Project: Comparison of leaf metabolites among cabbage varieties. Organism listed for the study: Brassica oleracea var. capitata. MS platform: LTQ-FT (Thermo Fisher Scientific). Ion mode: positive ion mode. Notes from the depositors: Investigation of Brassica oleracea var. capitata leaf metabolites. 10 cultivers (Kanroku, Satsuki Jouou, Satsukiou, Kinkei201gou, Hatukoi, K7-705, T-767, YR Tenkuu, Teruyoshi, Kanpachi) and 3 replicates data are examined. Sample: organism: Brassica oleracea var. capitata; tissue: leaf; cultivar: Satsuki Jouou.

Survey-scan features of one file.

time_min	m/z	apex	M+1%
23.31	1061.335	1.3e5	48
23.31	772.227	1.2e5	37
23.31	1285.403	8.2e4	63
23.33	772.250	9.9e4	38
23.39	353.134	6.9e4	-
23.56	380.032	1.4e5	-
23.65	501.160	4.7e5	23
23.65	742.255	2.9e5	32
23.91	235.180	3.4e5	21
24.09	531.170	9.6e4	-
24.09	772.266	6.2e4	31
24.12	236.184	7.9e4	-
24.24	235.180	3.6e5	-
24.24	457.206	1.4e5	-
24.24	377.041	9.0e4	-
24.36	811.418	1.0e5	12
24.50	501.093	1.2e5	-
24.60	235.180	3.5e5	22
25.11	235.180	3.3e5	-
25.22	737.228	1.1e6	41
25.22	978.323	3.5e5	48
25.22	737.194	1.6e5	39
25.22	236.184	6.6e4	-
25.25	737.245	6.3e4	39
25.42	619.276	7.9e4	-
25.55	707.218	5.0e5	37
25.55	948.313	1.3e5	49
25.55	707.186	7.8e4	33
25.61	737.228	9.2e4	37
25.72	235.180	3.5e5	22
25.89	235.180	3.5e5	23
26.13	469.353	6.1e4	-
26.37	469.353	6.2e4	-
26.50	235.180	3.6e5	17
26.67	469.353	6.3e4	-
26.71	737.228	1.2e5	48
26.77	236.184	7.9e4	-
27.25	810.917	2.1e5	-
27.25	609.256	8.8e4	-
27.46	235.180	4.0e5	21
27.80	235.180	3.8e5	-
27.90	236.184	8.3e4	-
28.11	236.184	7.8e4	-
28.23	376.029	8.5e4	-
28.41	236.184	8.1e4	-
28.52	469.353	6.4e4	-
28.85	235.180	3.8e5	2
28.95	236.184	8.4e4	-
29.23	235.180	3.9e5	-
29.23	540.612	9.0e4	-
29.50	235.181	3.6e5	-
29.60	235.180	3.9e5	-
29.60	380.032	1.7e5	19
29.71	377.041	1.0e5	-
30.28	235.180	3.8e5	19
30.34	469.353	6.1e4	-
30.82	235.180	3.9e5	-
30.99	235.180	3.8e5	23
31.17	469.353	7.7e4	-
31.45	235.180	4.0e5	-
31.61	235.180	4.0e5	21
32.08	236.184	6.5e4	-
32.21	469.353	7.8e4	-
32.62	235.180	3.9e5	-
32.75	236.184	9.2e4	-
32.87	236.184	7.9e4	-
33.06	235.180	4.2e5	-
33.09	469.353	7.0e4	-
33.41	236.184	6.8e4	-
33.59	236.184	7.2e4	-
33.63	1119.724	1.4e5	-
33.75	316.284	1.6e5	12
33.80	235.180	4.1e5	6
33.80	380.032	1.7e5	-
33.84	810.415	2.5e5	-
33.93	235.180	4.1e5	22
34.46	235.180	4.2e5	23
34.62	469.353	6.4e4	-
34.68	236.184	7.5e4	-
34.95	235.180	4.2e5	-
34.95	318.300	1.3e5	-
35.23	379.038	8.6e4	18
35.26	377.041	1.1e5	-
35.29	235.180	4.4e5	22
35.29	380.032	1.8e5	-
35.38	236.184	9.2e4	-
35.51	235.180	4.2e5	-
35.78	540.946	8.6e4	-
35.85	235.180	4.5e5	-
35.97	677.374	1.4e5	39
35.97	694.401	1.1e5	44
36.00	236.184	1.0e5	-
36.00	236.184	9.0e4	-
36.06	378.035	5.8e5	-
36.31	380.032	1.7e5	-
36.37	235.180	4.2e5	-
36.37	469.353	6.4e4	-
36.46	404.206	1.7e5	-
36.46	387.179	1.6e5	24
36.52	266.232	1.6e5	13
36.54	504.259	8.0e4	32
36.62	253.081	8.7e5	24
36.62	380.032	1.7e5	23
36.62	726.359	1.6e5	-
36.65	253.078	7.4e4	-
36.68	253.086	7.1e6	2
36.68	505.164	1.6e6	41
36.68	254.089	1.3e6	7
36.68	253.082	1.3e6	16
36.71	253.085	1.9e6	11
36.71	254.085	1.9e5	23
36.71	505.157	1.1e5	-
36.71	294.112	8.1e4	-
36.71	861.359	7.9e4	49
36.76	378.035	5.7e5	-
36.76	235.180	4.4e5	-
36.79	253.088	4.1e5	27
36.79	253.090	1.2e5	-
36.94	236.184	1.0e5	-
36.97	380.032	1.6e5	-
36.97	518.324	1.5e5	16
37.03	235.180	4.6e5	-
37.05	378.035	5.6e5	-
37.08	469.353	6.6e4	-
37.20	380.032	1.7e5	-
37.22	476.277	9.7e4	41
37.37	236.184	8.5e4	-
37.37	469.353	6.8e4	-
37.58	518.324	3.9e5	18
37.58	469.353	6.6e4	-
37.64	235.180	4.5e5	-
37.70	380.032	1.7e5	21
37.73	235.176	7.4e4	-
37.82	378.035	5.9e5	-
37.94	1119.726	1.4e5	-
38.01	236.184	1.0e5	-
38.04	469.353	6.9e4	-
38.07	235.180	4.7e5	24
38.25	378.035	6.2e5	-
38.28	380.032	1.9e5	-
38.28	469.353	6.7e4	-
38.38	235.180	4.8e5	-
38.53	380.032	1.9e5	-
38.56	378.035	6.0e5	-
38.84	235.180	4.7e5	-
38.94	469.353	6.4e4	-
39.15	378.035	6.1e5	-
39.15	235.180	4.9e5	25
39.15	380.032	1.9e5	18
39.19	377.041	1.2e5	-
39.28	520.339	7.3e4	29
39.37	235.180	5.0e5	-
39.46	236.184	9.6e4	-
39.52	478.292	8.9e4	36
39.58	378.035	6.2e5	-
39.79	236.184	9.9e4	-
39.85	236.184	1.1e5	-
39.88	378.035	6.3e5	-
39.88	380.032	1.9e5	-
39.94	520.339	2.0e5	26
39.97	235.180	5.0e5	-
40.00	1118.722	2.0e5	-
40.15	378.035	5.9e5	-
40.27	380.032	2.0e5	19
40.27	376.043	6.4e4	-
40.30	540.946	9.1e4	-
40.42	380.032	1.8e5	-
40.45	377.041	1.1e5	8
40.48	235.180	5.1e5	-
40.51	432.238	4.8e5	21
40.51	415.211	3.2e5	17
40.51	532.290	1.5e5	31
40.51	790.242	1.2e5	36
40.51	846.443	9.7e4	61
40.51	1023.486	8.3e4	65
40.59	378.035	6.1e5	-
41.02	378.035	6.2e5	-
41.02	380.032	2.0e5	21
41.24	338.342	6.6e4	-
41.27	235.180	5.2e5	21
41.30	454.293	2.0e5	24
41.32	378.035	6.4e5	14
41.32	377.041	1.2e5	-
41.38	540.612	1.3e5	-
41.54	235.180	5.1e5	-
41.60	378.035	6.3e5	-
41.66	236.184	1.3e5	-
41.79	380.032	1.9e5	-
41.82	235.180	4.8e5	-
41.85	496.340	2.5e5	26
41.88	778.539	7.6e4	-
41.90	236.184	1.0e5	6
41.93	378.035	6.1e5	-
42.18	378.035	6.2e5	-
42.21	377.041	1.3e5	-
42.21	376.043	6.4e4	-
42.25	235.180	5.1e5	22
42.25	380.032	2.0e5	-
42.37	583.414	9.7e4	39
42.37	480.308	7.7e4	28
42.49	380.032	1.9e5	-
42.58	378.035	6.6e5	-
42.58	235.180	5.2e5	-
42.58	380.032	1.9e5	22
42.77	235.180	5.2e5	23
42.77	377.041	1.2e5	-
42.86	236.184	1.1e5	-
42.86	376.043	6.5e4	-
42.95	522.355	7.7e4	30
42.98	235.180	5.4e5	-
43.01	380.032	1.9e5	-
43.01	377.041	1.2e5	7
43.05	709.480	7.7e4	-
43.08	378.035	6.5e5	-
43.08	376.043	6.4e4	-
43.23	378.035	6.7e5	14
43.26	236.184	1.2e5	-
43.41	235.180	5.3e5	-
43.59	235.180	5.2e5	-
43.75	707.464	1.9e5	-
43.84	380.032	1.9e5	20
43.90	236.184	1.1e5	-
44.02	378.035	6.9e5	-
44.02	380.032	2.1e5	-
44.02	236.184	1.2e5	-
44.05	377.041	1.3e5	-
44.22	235.180	5.6e5	-
44.22	708.468	7.7e4	-
44.40	937.589	7.9e4	71
44.46	613.482	4.0e5	-
44.49	380.032	2.0e5	21
44.52	377.041	1.4e5	-
44.52	775.536	1.2e5	49
44.57	614.486	1.2e5	25
44.60	378.035	6.5e5	-
44.60	954.616	3.7e5	51
44.63	235.180	5.4e5	-
44.78	378.035	6.8e5	-
44.99	235.180	5.6e5	19
45.07	380.032	1.9e5	-
45.13	378.035	6.7e5	-
45.28	716.567	1.4e5	43
45.31	236.184	1.2e5	-
45.34	378.035	6.7e5	-
45.37	380.032	2.1e5	-
45.66	376.042	7.6e4	-
45.69	378.035	7.0e5	14
45.69	235.180	5.7e5	-
45.87	236.184	1.3e5	-
45.93	378.035	7.2e5	-
46.05	378.035	6.8e5	-
46.21	235.180	5.5e5	-
46.42	378.035	6.8e5	-
46.48	380.032	2.1e5	-
46.73	236.184	1.1e5	-
46.82	235.180	5.6e5	-
46.88	380.032	2.0e5	21
46.88	376.042	7.4e4	-
46.91	378.035	7.2e5	-
47.01	380.032	2.1e5	-
47.04	377.041	1.4e5	7
47.13	235.180	5.7e5	-
47.33	235.180	5.7e5	2
47.36	380.032	2.1e5	-
47.39	724.491	9.0e4	42
47.42	378.035	6.8e5	-
47.48	236.184	1.3e5	-
47.54	378.035	6.9e5	-
47.69	378.035	7.2e5	-
47.96	378.035	6.9e5	-
47.96	236.184	1.2e5	-
48.11	378.035	7.5e5	-
48.14	235.180	6.0e5	22
48.20	380.032	2.2e5	-
48.23	716.568	4.6e5	38
48.29	235.180	5.8e5	-
48.36	377.041	1.4e5	-
48.39	378.035	7.3e5	15
48.48	235.180	5.7e5	20
48.57	540.947	6.2e4	-
48.66	377.042	1.2e5	-
48.69	236.184	1.2e5	-
48.72	377.041	1.3e5	-
48.87	378.035	7.4e5	-
48.87	236.184	1.4e5	-
48.93	235.180	6.0e5	22
49.01	377.041	1.3e5	-
49.12	378.035	7.6e5	-
49.12	236.184	1.3e5	-
49.24	379.038	1.1e5	-
49.24	628.195	7.2e4	-
49.40	236.184	1.3e5	-
49.49	378.035	7.6e5	-
49.49	235.180	6.2e5	20
49.49	403.232	6.8e4	-
49.66	769.487	8.9e4	43
49.69	764.492	7.6e4	52
49.69	764.515	6.8e4	45
49.72	764.531	4.6e5	57
49.75	585.451	4.8e5	35
49.78	378.035	7.6e5	14
49.78	235.180	6.1e5	-
49.78	747.505	1.6e5	49
49.78	1355.779	6.7e4	87
49.98	235.180	6.2e5	22
49.98	379.038	1.1e5	-
50.04	380.032	2.3e5	-
50.07	378.035	7.8e5	-
50.18	379.038	1.1e5	-
50.36	378.035	8.0e5	-
50.36	380.032	2.4e5	-
50.39	780.555	1.9e5	53
50.42	732.529	1.1e5	31
50.42	732.579	8.4e4	-
50.45	732.562	9.8e5	41
50.48	235.180	6.0e5	22
50.48	236.184	1.4e5	-
50.75	378.035	8.3e5	-
50.90	380.033	2.1e5	23
50.92	768.563	7.2e4	-
50.95	378.035	8.5e5	-
50.95	235.180	6.6e5	20
50.95	380.032	2.5e5	20
51.06	378.035	8.0e5	-
51.12	235.180	6.2e5	-
51.12	377.041	1.6e5	-
51.15	380.032	2.4e5	-
51.15	379.038	1.3e5	-
51.24	377.041	1.5e5	-
51.33	732.562	7.6e5	38
51.39	732.529	8.5e4	39
51.48	377.041	1.6e5	-
51.51	380.032	2.6e5	19
51.54	379.038	1.2e5	-
51.57	236.184	1.3e5	-
51.68	235.180	7.2e5	-
51.71	378.035	9.4e5	15
51.82	380.032	2.7e5	19
51.85	378.035	9.0e5	-
51.85	377.041	1.6e5	-
51.85	236.184	1.6e5	5
51.87	391.284	1.1e5	24
51.96	391.284	9.5e4	28
52.04	956.631	1.7e5	-
52.12	957.635	9.3e4	-
52.18	615.498	6.7e4	-
52.23	842.673	1.7e5	-
52.26	236.184	1.3e5	-
52.26	377.043	1.3e5	-
52.35	843.676	9.9e4	-
52.50	235.180	6.1e5	6
52.55	380.032	2.3e5	21
52.60	607.292	1.3e6	44
52.60	794.578	1.0e5	41
52.60	379.038	9.5e4	-
52.60	724.371	6.9e4	-
52.65	607.268	1.3e5	34
52.75	380.032	2.1e5	-
52.85	379.038	1.0e5	-
52.87	377.041	1.3e5	-
52.92	236.184	1.2e5	-
52.97	379.038	9.7e4	-
53.00	377.041	1.4e5	-
53.02	726.360	7.0e5	-
53.05	1140.657	1.4e5	-
53.17	378.035	7.3e5	-
53.20	816.657	7.9e4	-
53.23	236.184	1.4e5	-
53.28	727.363	2.5e5	-
53.28	377.041	1.3e5	-
53.30	235.180	6.0e5	-
53.33	379.038	1.0e5	-
53.40	1123.680	1.0e6	64
53.40	380.032	2.1e5	-
53.40	236.184	1.3e5	-
53.48	1139.654	2.0e5	-
53.80	236.184	1.4e5	-
53.93	378.035	6.8e5	-
53.93	380.032	2.1e5	-
54.03	380.032	1.9e5	-
54.11	236.184	1.3e5	-
54.14	380.032	1.8e5	-
54.19	236.184	1.1e5	-
54.22	378.035	6.1e5	-
54.31	766.547	2.2e5	50
54.34	379.038	8.4e4	-
54.42	378.035	6.2e5	-
54.42	380.032	1.9e5	-
54.51	926.585	6.2e4	53
54.62	380.032	1.7e5	-
54.65	379.038	8.7e4	-
54.73	378.035	6.5e5	13
54.81	236.184	1.3e5	-
54.81	842.672	6.5e4	51
54.87	235.180	6.1e5	3
55.03	376.021	6.8e4	-
55.06	609.281	3.0e6	28
55.06	376.038	2.1e6	16
55.06	810.417	1.1e6	39
55.06	540.613	7.7e5	75
